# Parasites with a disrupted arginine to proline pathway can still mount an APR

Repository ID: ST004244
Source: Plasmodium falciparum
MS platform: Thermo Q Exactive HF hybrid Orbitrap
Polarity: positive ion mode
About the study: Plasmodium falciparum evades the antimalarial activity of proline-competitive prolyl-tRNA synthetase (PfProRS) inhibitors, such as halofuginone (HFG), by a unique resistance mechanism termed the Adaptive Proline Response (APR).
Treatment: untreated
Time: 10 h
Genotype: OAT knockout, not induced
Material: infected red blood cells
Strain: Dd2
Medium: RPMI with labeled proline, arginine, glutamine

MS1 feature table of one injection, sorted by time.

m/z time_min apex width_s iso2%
141.000 5.63 6.0e5 2 -
754.537 5.63 4.7e5 3 10
754.573 5.63 6.5e5 3 13
174.039 5.63 5.3e5 1 -
728.558 5.63 4.2e5 3 -
124.087 5.64 2.9e6 6 -
762.505 5.64 4.9e5 3 -
730.574 5.64 4.3e5 3 12
195.088 5.65 6.6e5 5 -
172.133 5.65 5.9e5 2 -
136.062 5.65 1.1e6 2 -
141.000 5.66 5.1e5 1 -
198.185 5.66 3.2e6 3 -
182.985 5.67 1.4e6 1 -
172.956 5.67 7.8e5 1 -
702.542 5.67 5.5e5 3 11
196.170 5.67 2.3e6 3 -
136.062 5.68 1.5e6 1 -
182.985 5.69 2.6e6 2 -
158.027 5.70 1.3e6 2 -
136.062 5.70 1.0e6 2 -
141.000 5.70 4.6e5 1 -
732.553 5.70 1.2e6 4 13
730.537 5.70 7.6e5 4 -
79.836 5.71 6.5e5 3 -
98.512 5.72 3.1e6 3 -
172.956 5.72 2.9e6 3 34
110.020 5.72 2.8e6 1 -
131.930 5.72 7.9e5 4 -
89.507 5.72 6.2e5 4 -
113.964 5.72 4.8e5 2 -
199.189 5.72 4.4e5 2 -
144.982 5.72 4.2e5 4 -
704.521 5.72 1.5e6 4 8
79.836 5.72 7.2e5 2 -
577.518 5.72 4.4e5 4 -
141.000 5.73 6.2e5 1 -
158.027 5.73 1.8e6 1 -
100.076 5.74 2.5e6 4 -
152.057 5.75 5.4e5 7 -
702.506 5.75 4.4e5 4 -
688.490 5.76 1.4e6 3 -
198.185 5.76 3.5e6 3 -
196.170 5.76 2.4e6 3 -
182.985 5.76 1.8e6 2 -
141.959 5.76 1.5e6 2 -
368.424 5.76 1.0e6 4 -
172.956 5.76 9.0e5 2 -
98.512 5.76 7.4e5 1 -
692.522 5.76 7.2e5 3 11
172.133 5.76 6.6e5 1 -
110.020 5.76 6.1e5 1 -
686.474 5.77 6.6e5 3 -
158.027 5.77 1.6e6 6 -
124.087 5.77 2.6e6 7 -
196.170 5.78 2.6e6 2 -
339.289 5.78 1.6e6 3 -
662.475 5.78 8.3e5 3 -
172.133 5.78 7.2e5 1 -
198.185 5.78 3.7e6 2 -
100.076 5.79 2.7e6 3 -
788.542 5.80 2.3e6 6 -
141.959 5.80 3.4e6 1 -
100.076 5.80 2.4e6 2 -
98.512 5.80 2.2e6 1 -
172.956 5.80 2.0e6 1 -
110.020 5.80 1.3e6 1 -
174.953 5.80 6.1e5 1 -
159.969 5.80 6.0e5 1 -
131.930 5.80 5.9e5 1 -
118.065 5.80 5.8e5 8 -
358.367 5.81 9.4e5 4 4
786.527 5.81 8.2e5 5 -
172.133 5.81 7.9e5 3 -
791.562 5.81 4.6e5 6 -
790.559 5.82 9.3e5 6 -
100.076 5.83 2.6e6 2 -
198.185 5.83 3.5e6 2 -
299.161 5.83 4.6e5 4 -
732.553 5.84 1.4e6 3 10
762.526 5.84 7.6e5 4 -
199.189 5.84 5.0e5 8 -
730.537 5.85 4.2e5 4 -
98.512 5.86 2.4e6 1 -
110.020 5.86 1.8e6 1 -
195.088 5.86 8.5e5 14 -
159.969 5.86 8.2e5 1 -
304.299 5.86 4.7e5 4 -
196.170 5.86 2.7e6 4 -
330.336 5.86 5.7e5 5 -
100.076 5.87 2.7e6 2 -
302.305 5.87 1.6e6 7 3
158.027 5.88 1.5e6 2 -
159.969 5.88 9.7e5 2 -
172.956 5.88 3.6e6 2 32
110.020 5.88 2.0e6 3 -
131.930 5.88 1.4e6 3 -
388.253 5.88 1.0e6 5 -
113.964 5.88 6.4e5 3 -
97.969 5.88 5.4e5 2 -
89.507 5.88 5.0e5 2 -
199.189 5.88 5.0e5 2 -
138.995 5.88 4.7e5 3 -
258.279 5.89 5.0e5 7 -
304.284 5.89 4.7e5 18 -
196.170 5.90 2.7e6 2 -
124.087 5.90 2.6e6 2 -
172.133 5.90 9.0e5 7 -
102.128 5.90 6.4e5 13 -
144.982 5.90 5.7e5 3 -
113.035 5.90 5.2e5 1 -
147.040 5.90 4.1e5 1 -
158.027 5.91 1.7e6 2 -
300.289 5.91 5.7e5 7 -
159.969 5.91 5.5e5 1 -
100.076 5.91 2.9e6 4 -
112.051 5.91 6.6e5 4 -
330.300 5.92 6.3e5 7 -
312.362 5.92 6.1e5 7 -
158.027 5.93 1.8e6 2 -
216.085 5.93 9.6e5 30 -
141.000 5.93 6.1e5 13 -
196.170 5.94 2.9e6 2 -
130.159 5.94 1.8e6 1 -
112.051 5.94 4.2e5 2 -
100.076 5.95 3.1e6 2 -
124.087 5.95 2.6e6 3 -
231.170 5.95 6.4e5 5 -
202.217 5.96 7.2e5 2 -
102.128 5.96 5.3e5 4 -
636.423 5.96 5.0e5 4 12
141.959 5.96 1.6e6 1 -
182.985 5.96 1.6e6 1 -
172.956 5.96 8.5e5 1 -
187.225 5.96 7.0e5 1 -
98.512 5.96 5.6e5 2 -
634.407 5.97 9.8e5 4 -
230.248 5.98 1.1e6 7 -
284.331 5.98 8.2e5 7 -
172.133 5.98 8.1e5 6 -
202.217 5.98 7.3e5 2 -
272.294 5.98 4.2e5 6 -
100.076 5.98 3.0e6 3 -
158.027 5.99 1.7e6 3 -
141.000 5.99 5.8e5 3 -
182.985 5.99 8.6e5 1 -
124.087 5.99 2.4e6 1 -
217.155 5.99 1.7e6 6 -
102.128 5.99 5.2e5 1 -
196.170 6.00 2.8e6 2 -
131.162 6.00 3.3e6 2 -
608.392 6.01 1.8e6 3 7
199.189 6.01 5.8e5 6 -
197.173 6.01 4.3e5 60 -
124.087 6.02 2.5e6 3 -
100.076 6.03 3.0e6 3 -
195.088 6.03 9.1e5 4 -
186.226 6.03 4.5e5 3 -
158.027 6.03 1.5e6 1 -
244.263 6.03 1.3e6 3 -
102.128 6.03 5.7e5 4 -
203.139 6.04 7.8e5 2 -
182.985 6.05 1.8e6 2 -
172.956 6.05 9.5e5 2 -
203.139 6.06 1.6e6 1 -
768.550 6.06 5.1e5 5 -
594.376 6.06 4.5e5 4 -
112.051 6.06 3.1e6 2 -
100.076 6.06 2.9e6 1 -
746.569 6.06 5.1e5 4 -
141.959 6.07 2.7e6 1 -
158.027 6.07 1.6e6 3 -
110.020 6.07 5.8e5 1 -
558.318 6.07 2.4e6 3 -
98.512 6.08 3.0e6 1 -
74.096 6.08 2.1e6 9 -
110.020 6.08 2.0e6 1 -
131.930 6.08 1.8e6 1 -
159.969 6.08 1.0e6 1 -
97.969 6.08 9.7e5 1 -
113.964 6.08 8.9e5 1 -
102.128 6.08 6.7e5 2 -
138.995 6.08 6.4e5 1 -
287.888 6.08 6.0e5 1 -
180.990 6.08 5.9e5 1 -
133.927 6.08 5.6e5 1 -
223.988 6.08 5.6e5 2 -
89.507 6.08 5.5e5 1 -
144.982 6.08 5.3e5 1 -
139.963 6.08 5.0e5 1 -
318.886 6.08 4.5e5 1 -
203.139 6.09 3.4e6 6 -
244.093 6.10 3.4e6 5 1
196.170 6.10 2.9e6 5 -
124.087 6.10 2.2e6 3 -
487.178 6.10 2.0e6 3 3
556.303 6.10 1.6e6 3 -
187.144 6.10 8.4e5 5 -
554.287 6.10 7.2e5 3 -
266.074 6.11 2.4e6 5 1
